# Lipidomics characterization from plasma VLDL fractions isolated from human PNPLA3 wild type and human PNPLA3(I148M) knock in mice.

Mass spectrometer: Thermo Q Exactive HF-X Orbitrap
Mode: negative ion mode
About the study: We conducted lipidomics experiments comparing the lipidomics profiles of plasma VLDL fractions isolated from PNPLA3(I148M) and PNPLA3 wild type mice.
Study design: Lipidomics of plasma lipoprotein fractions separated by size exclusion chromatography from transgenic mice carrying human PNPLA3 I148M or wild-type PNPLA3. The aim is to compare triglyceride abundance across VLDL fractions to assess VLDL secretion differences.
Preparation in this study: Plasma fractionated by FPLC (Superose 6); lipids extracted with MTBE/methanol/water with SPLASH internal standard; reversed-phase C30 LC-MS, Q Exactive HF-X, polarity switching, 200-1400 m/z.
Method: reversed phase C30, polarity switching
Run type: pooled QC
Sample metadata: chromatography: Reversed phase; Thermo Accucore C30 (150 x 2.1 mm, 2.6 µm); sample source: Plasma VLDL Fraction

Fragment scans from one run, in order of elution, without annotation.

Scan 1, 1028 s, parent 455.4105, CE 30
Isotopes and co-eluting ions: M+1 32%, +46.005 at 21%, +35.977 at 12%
59.0127 13
75.0079 6
199.8123 7
210.7654 35
210.7785 52
365.3797 7
398.9950 6
455.4093 100

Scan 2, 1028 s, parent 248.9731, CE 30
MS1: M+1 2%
112.9846 2
248.9731 100

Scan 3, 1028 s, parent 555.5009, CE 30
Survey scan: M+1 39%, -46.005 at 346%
51.9964 3
91.0210 12
93.0167 50
137.8410 3
194.0977 4
241.2402 3
463.4521 12
535.4919 9
539.4773 4
555.4977 100

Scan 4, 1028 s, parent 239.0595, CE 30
91.0210 5
195.1384 3
223.0280 100

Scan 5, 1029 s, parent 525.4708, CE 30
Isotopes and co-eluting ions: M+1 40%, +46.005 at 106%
59.0127 11
77.0528 11
82.0099 10
91.0210 79
93.0002 15
387.8500 10
411.0437 10
426.8353 11
433.4385 13
509.4398 100

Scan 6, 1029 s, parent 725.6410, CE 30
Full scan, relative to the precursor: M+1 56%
61.9873 63
126.0369 63
210.7587 100
254.8706 76
692.2836 70
707.6133 75

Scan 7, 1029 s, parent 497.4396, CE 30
59.0127 15
75.0075 11
91.0209 57
93.0002 11
93.0169 11
278.8653 11
303.1522 10
359.8822 11
481.4086 100
492.1246 10

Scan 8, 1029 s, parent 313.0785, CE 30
74.9895 4
91.0210 100
210.8279 23
210.8397 3
297.0460 3

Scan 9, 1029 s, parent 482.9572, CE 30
59.0127 83
75.0075 23
91.0210 34
104.0635 17
212.7805 32
212.7929 100
308.6725 16
452.4549 27
467.3934 28
477.5679 18

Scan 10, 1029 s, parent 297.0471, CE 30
127.9779 9
149.0086 17
160.1653 10
160.9755 12
161.9283 9
201.0717 9
253.8401 9
264.9846 20
281.0158 25
297.0476 100

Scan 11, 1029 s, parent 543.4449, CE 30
77.0256 94
87.1043 86
199.0273 93
232.2408 83
315.8929 91
329.7924 92
352.9375 100

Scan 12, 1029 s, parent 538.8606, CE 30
59.0127 100
91.0211 11
210.8005 68
210.8132 50
247.0906 10
303.0281 11
355.9903 10
508.5175 39
523.4531 14

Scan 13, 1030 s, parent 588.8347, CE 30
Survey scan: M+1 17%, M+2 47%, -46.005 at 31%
56.0146 86
63.8875 84
96.8732 81
134.0979 79
210.2157 100
244.8994 80
273.3435 88
286.1150 93
334.9551 93

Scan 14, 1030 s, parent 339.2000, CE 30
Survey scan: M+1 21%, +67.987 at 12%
53.0363 2
66.9914 2
72.0799 2
99.9986 2
104.0909 2
123.0161 2
140.1411 2
190.9487 2
259.8913 2
339.1998 100

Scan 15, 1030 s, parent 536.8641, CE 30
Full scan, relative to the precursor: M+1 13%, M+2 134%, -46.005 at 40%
59.0127 80
162.0074 8
210.2411 22
210.2540 100
376.2312 7
381.7705 7
383.8248 7
384.3744 7
491.3333 7
507.5154 24

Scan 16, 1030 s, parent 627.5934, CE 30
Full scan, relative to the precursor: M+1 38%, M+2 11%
91.0211 100
115.0322 60
116.9279 48
195.0963 63
315.3897 58
315.9758 57
620.0172 59

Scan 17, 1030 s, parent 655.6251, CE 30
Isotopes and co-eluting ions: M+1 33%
91.0210 95
121.9942 76
162.0112 80
281.9326 82
369.7366 100
429.2908 85
469.6789 83

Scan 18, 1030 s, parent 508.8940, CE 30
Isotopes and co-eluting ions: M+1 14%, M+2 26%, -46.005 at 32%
59.0127 100
76.0004 5
94.0126 5
100.0097 5
129.1116 6
144.8517 5
226.8940 6
442.1263 7
479.4833 60

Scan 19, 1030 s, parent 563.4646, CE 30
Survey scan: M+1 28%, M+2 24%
83.9904 8
89.5778 8
108.7458 8
171.2540 8
210.7213 14
210.7328 100
231.8495 9
302.5929 21
451.6016 9
495.4778 21

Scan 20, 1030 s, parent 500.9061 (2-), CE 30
93.0166 20
93.0984 7
138.2310 9
176.5288 6
180.2160 7
210.3226 100
210.3335 13
302.6051 20
483.3890 9
916.4984 7

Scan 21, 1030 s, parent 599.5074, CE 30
72.0977 44
91.0210 100
97.9170 47
165.0582 43
173.0193 42
206.2258 43
340.0622 48
475.5383 50

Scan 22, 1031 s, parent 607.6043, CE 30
59.0128 90
61.9873 24
91.0210 28
101.0670 21
192.0239 23
223.9974 24
300.1685 23
591.5396 22
591.7266 24
607.6045 100

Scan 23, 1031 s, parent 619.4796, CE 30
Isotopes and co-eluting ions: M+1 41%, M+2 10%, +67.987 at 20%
59.0127 8
132.8414 9
150.9879 33
165.1792 9
210.8875 16
210.8981 100
245.1100 9
334.6760 9
549.5330 8
551.5432 12

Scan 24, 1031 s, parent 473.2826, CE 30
67.8808 4
80.0897 3
91.0490 3
178.8905 3
214.7471 6
301.9046 3
473.2826 100

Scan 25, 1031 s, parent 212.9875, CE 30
112.9844 3
118.9232 29
128.0092 100
145.0864 3
152.9851 4
166.9928 3
168.9886 22
186.9566 3
196.2145 3

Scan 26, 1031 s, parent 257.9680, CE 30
64.0657 5
65.9141 5
128.0092 100
145.9410 7
159.0523 5
168.9562 6
171.9556 9
190.8608 5
191.8489 6
203.0221 4

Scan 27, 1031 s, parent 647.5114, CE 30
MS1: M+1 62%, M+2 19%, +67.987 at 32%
51.9733 30
150.9880 100
182.7966 28
249.9738 28
312.1754 28
456.9067 34
505.4080 36

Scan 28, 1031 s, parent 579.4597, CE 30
59.0127 100
62.0750 13
91.0210 18
180.7860 11
466.7524 14
476.9539 14
535.5455 38
549.5606 42

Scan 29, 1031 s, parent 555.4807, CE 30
87.9829 8
91.0209 22
93.0166 100
162.0217 9
226.0686 8
303.2069 8
303.2445 9
463.4526 21
535.4900 22
539.4877 13

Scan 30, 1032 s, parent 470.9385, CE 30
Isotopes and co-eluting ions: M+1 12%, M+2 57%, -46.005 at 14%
81.9324 36
93.0165 98
150.9785 41
153.8850 40
163.0225 46
170.0772 39
202.1372 39
265.0227 40
281.1687 39
379.3597 100

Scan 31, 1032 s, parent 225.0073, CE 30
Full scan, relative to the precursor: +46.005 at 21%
98.0013 2
106.9861 2
147.0959 2
208.9762 17
225.0074 100

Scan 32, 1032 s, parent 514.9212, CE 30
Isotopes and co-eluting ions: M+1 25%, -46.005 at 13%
74.0502 53
94.0932 53
104.1345 50
127.1049 46
174.9556 100
226.0140 48
315.0701 50
372.0078 55
415.5017 60
454.3706 52

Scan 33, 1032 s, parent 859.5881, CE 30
78.9580 15
100.9326 69
115.9197 100
158.9747 73
168.0423 56
211.7546 52
330.1327 7
366.7224 8
499.7675 7
799.6692 37

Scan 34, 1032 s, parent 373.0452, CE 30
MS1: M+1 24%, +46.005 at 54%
174.9553 14
211.7556 21
225.0073 42
285.2416 11
328.2799 10
357.0142 100

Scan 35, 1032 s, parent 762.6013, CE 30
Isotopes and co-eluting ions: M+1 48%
60.0291 4
61.9872 100
112.9845 5
115.8495 4
157.8852 4
215.2634 3
616.6228 4
641.0828 4

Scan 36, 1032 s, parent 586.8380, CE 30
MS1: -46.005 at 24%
91.9162 49
165.0477 52
197.1851 45
210.2568 100
210.2646 100
366.6800 61
439.1012 56
564.1236 57

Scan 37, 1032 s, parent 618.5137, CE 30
61.9873 100
100.9326 78
115.9196 91
128.0093 70
158.9753 71
231.1374 64
297.9181 56
389.1326 57
430.3753 58
515.4364 64

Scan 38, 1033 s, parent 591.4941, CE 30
59.0127 36
68.5646 17
95.6127 18
161.6050 19
188.5389 19
213.3827 33
213.3945 100
302.5957 28
444.1682 20
523.5090 41

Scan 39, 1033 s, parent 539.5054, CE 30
55.0409 18
59.0127 41
75.0076 29
80.9135 18
91.0210 68
276.9500 19
410.1829 21
508.3622 20
523.4548 56
539.5045 100

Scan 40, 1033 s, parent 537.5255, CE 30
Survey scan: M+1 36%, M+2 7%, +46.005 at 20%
59.0127 100
91.0212 5
204.0351 3
224.1917 3
265.0670 3
489.5039 4
493.4987 6
507.5149 39
537.5254 64

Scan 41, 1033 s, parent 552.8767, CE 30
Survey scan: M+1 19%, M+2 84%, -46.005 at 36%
59.0128 100
91.0209 78
152.0307 21
180.0316 22
381.0184 21
506.5365 26
508.5185 45
522.5343 48
537.4712 64
540.7068 23

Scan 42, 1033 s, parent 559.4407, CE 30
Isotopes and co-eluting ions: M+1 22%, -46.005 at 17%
116.0290 81
162.1297 98
200.1641 88
217.2299 81
248.2039 83
393.3983 85
400.3640 99
410.0373 97
415.7706 100

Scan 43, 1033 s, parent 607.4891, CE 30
59.0128 100
61.9873 33
91.0210 26
93.0172 25
147.0065 29
210.9412 24
426.2839 29
442.4145 24
563.5797 40
577.5939 44

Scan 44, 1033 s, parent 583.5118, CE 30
55.9245 12
91.0210 21
93.0166 100
102.0531 13
123.1442 12
150.1898 12
306.9630 12
491.4807 14
563.5229 19
567.5057 16

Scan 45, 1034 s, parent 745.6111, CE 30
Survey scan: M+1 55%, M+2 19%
61.9872 45
188.9422 46
298.7925 58
353.0749 46
534.1232 43
547.9857 41
604.3958 46
699.6058 100
711.6408 43
732.1642 47

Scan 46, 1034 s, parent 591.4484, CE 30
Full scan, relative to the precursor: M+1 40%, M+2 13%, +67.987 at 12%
59.0128 14
61.9873 13
210.9991 23
211.0107 100
286.3391 9
340.0464 9
383.9422 9
430.4171 9
486.5193 10
523.5109 30

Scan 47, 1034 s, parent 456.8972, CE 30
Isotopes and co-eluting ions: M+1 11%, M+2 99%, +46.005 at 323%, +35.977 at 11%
53.0291 58
93.0166 100
328.1306 62

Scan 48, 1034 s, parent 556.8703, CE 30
93.0166 100
102.8634 22
147.8482 23
215.1754 22
221.8582 21
263.3041 23
263.8488 23
422.2455 24
464.1510 21
536.4943 42

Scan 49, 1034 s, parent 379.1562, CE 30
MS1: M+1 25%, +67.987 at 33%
82.0831 7
121.0212 5
174.9554 66
260.2900 8
311.1690 100

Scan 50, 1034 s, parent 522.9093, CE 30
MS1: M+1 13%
59.0127 75
210.2619 100
212.1868 9
305.1641 10
360.7909 9
378.1306 9
383.8874 9
455.4113 9
479.4825 24
493.4985 35

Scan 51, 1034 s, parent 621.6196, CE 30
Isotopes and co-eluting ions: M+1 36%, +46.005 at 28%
59.0127 37
91.0212 13
107.9159 8
150.9880 9
210.7878 100
230.8108 8
243.2754 8
545.5275 9
615.6473 9
621.6187 28

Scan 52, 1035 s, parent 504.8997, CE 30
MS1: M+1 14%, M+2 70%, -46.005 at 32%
74.0682 84
74.8975 74
80.9937 71
121.0141 77
162.0797 92
281.9496 74
293.7442 81
335.2897 94
371.7845 70
389.1093 100

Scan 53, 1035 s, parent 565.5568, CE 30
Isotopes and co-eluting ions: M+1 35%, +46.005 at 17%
59.0127 100
91.0210 15
212.2551 15
212.2677 43
357.3842 8
391.8355 7
481.4083 9
532.3010 8
535.5444 38
565.5561 57

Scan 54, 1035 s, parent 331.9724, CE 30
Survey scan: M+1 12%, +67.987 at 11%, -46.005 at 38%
61.9874 9
128.0091 100
144.9576 11
160.9789 9
162.0851 13
181.0536 8
195.9844 16
195.9968 11
217.9790 45

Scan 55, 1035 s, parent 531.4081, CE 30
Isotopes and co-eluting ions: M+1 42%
134.9450 85
138.9198 80
204.1357 79
220.1069 87
302.0818 81
411.4338 100

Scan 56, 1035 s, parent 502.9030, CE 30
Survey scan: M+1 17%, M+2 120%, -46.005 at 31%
61.9802 86
94.0334 100
300.2480 100
311.9953 83
363.0107 89

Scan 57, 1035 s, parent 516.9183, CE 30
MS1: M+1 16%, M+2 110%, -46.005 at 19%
55.1227 14
60.6264 14
65.6780 14
77.8566 14
212.8625 100
237.5234 15
255.8101 17
302.6010 38
314.6190 15
388.8270 14

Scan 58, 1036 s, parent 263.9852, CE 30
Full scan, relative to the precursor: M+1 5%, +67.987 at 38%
128.0092 100
213.1121 9
213.1250 4

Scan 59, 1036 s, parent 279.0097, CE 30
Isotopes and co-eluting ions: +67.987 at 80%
128.0092 100
213.1097 5
215.1145 3
232.9244 7

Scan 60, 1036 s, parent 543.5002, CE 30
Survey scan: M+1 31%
76.9259 13
78.0306 12
91.0206 10
93.0169 9
119.8638 11
210.8258 100
210.8384 32
212.9326 12
495.1326 11
